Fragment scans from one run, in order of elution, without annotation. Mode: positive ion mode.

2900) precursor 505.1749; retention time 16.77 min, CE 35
> 30 %: 325.029 | 10–30 %: 326.105; 343.165; 361.245; 487.379; 495.369 | ≤ 10 %: 198.801; 212.086; 217.102; 280.158; 288.917; 432.853; 463.180; 468.423; 488.505

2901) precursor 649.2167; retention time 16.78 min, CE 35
> 30 %: 324.948 | 10–30 %: 258.812; 271.230; 288.753 | ≤ 10 %: 229.193; 306.919; 486.948; 585.534

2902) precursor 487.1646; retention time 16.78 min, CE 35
> 30 %: 324.919; 326.023 | 10–30 %: 253.866; 288.847; 289.965; 362.214; 452.012 | ≤ 10 %: 144.959; 203.048; 417.139

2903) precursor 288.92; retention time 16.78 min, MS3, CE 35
> 30 %: 253.133; 271.120 | 10–30 %: 127.037; 192.889; 210.913; 222.701; 241.105; 252.491 | ≤ 10 %: 85.059; 144.725; 162.759; 164.810; 180.816; 199.095; 206.981; 225.174; 229.261; 235.253

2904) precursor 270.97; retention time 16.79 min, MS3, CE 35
> 30 %: 234.968; 241.170; 253.130 | 10–30 %: 126.832; 163.141; 181.104; 189.128; 192.879; 207.048; 211.082; 212.998; 223.217; 225.137 | ≤ 10 %: 97.029; 137.035; 161.030; 168.940; 187.146

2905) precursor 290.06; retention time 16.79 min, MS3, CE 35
> 30 %: 127.079; 141.780; 195.702; 253.890; 262.148; 272.106 | 10–30 %: 169.907; 212.320; 217.927; 224.201 | ≤ 10 %: 241.859

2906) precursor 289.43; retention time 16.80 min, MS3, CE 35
> 30 %: 254.158

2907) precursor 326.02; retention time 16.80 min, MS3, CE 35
> 30 %: 290.071 | 10–30 %: 272.330

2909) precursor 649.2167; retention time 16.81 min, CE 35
> 30 %: 324.938 | 10–30 %: 288.940 | ≤ 10 %: 253.147; 258.949; 450.885; 486.682; 559.279; 613.584; 630.232; 631.649

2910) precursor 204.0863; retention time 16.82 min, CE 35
> 30 %: 113.969; 168.001; 186.077 | 10–30 %: 95.977; 125.949; 138.003; 143.990; 156.043 | ≤ 10 %: 96.931; 127.010; 145.004; 149.959

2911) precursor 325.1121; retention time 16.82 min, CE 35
> 30 %: 291.005; 309.085 | 10–30 %: 260.819; 273.096; 288.831; 290.276 | ≤ 10 %: 146.908; 162.927; 163.965; 164.915; 201.017; 252.863; 255.192; 260.030; 267.248; 269.161; 271.103; 299.153

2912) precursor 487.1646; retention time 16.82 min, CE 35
> 30 %: 324.967; 325.892 | 10–30 %: 289.169; 307.023; 307.855; 362.307; 398.402; 452.038; 470.089 | ≤ 10 %: 208.189; 271.762; 358.194; 369.840; 374.187; 418.296; 428.384; 444.120; 469.278

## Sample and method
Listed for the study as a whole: food metagenome, blank sample
Instrument: LTQ-FT (Thermo Fisher Scientific)
This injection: organism: food metagenome; food: Honey
Study: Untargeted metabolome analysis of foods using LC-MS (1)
